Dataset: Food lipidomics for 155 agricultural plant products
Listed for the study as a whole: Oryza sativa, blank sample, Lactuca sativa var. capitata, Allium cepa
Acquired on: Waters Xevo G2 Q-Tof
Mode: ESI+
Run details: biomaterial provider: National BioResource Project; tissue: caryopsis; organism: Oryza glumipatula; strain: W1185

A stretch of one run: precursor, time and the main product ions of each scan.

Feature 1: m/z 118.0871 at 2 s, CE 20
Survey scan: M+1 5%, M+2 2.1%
#Mass|Abundance
118.0869|100

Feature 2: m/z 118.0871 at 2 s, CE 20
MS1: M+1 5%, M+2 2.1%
#Mass|Abundance
118.0847|100

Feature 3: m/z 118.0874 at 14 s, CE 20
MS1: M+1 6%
#Mass|Abundance
100.9418|46
118.0895|100

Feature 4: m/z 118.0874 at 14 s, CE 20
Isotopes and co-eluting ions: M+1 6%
#Mass|Abundance
117.4573|100

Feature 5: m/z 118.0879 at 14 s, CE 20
#Mass|Abundance
105.0688|24
112.7921|100
118.0879|65

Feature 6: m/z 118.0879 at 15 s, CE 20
#Mass|Abundance
118.0937|100

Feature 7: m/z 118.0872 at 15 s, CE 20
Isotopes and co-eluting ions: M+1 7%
#Mass|Abundance
107.3307|75
116.3961|43
118.0845|100

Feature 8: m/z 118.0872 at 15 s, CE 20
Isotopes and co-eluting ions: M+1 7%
#Mass|Abundance
118.0892|100

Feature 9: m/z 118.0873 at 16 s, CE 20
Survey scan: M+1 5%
#Mass|Abundance
100.2124|9
110.0741|5
110.6105|9
118.0847|100

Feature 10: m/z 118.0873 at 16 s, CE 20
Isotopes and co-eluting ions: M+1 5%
#Mass|Abundance
118.0864|100

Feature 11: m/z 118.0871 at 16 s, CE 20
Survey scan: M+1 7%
#Mass|Abundance
108.3160|80
118.0866|100

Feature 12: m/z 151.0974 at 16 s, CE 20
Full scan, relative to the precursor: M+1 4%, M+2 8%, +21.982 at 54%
#Mass|Abundance
109.0677|62
137.1350|100
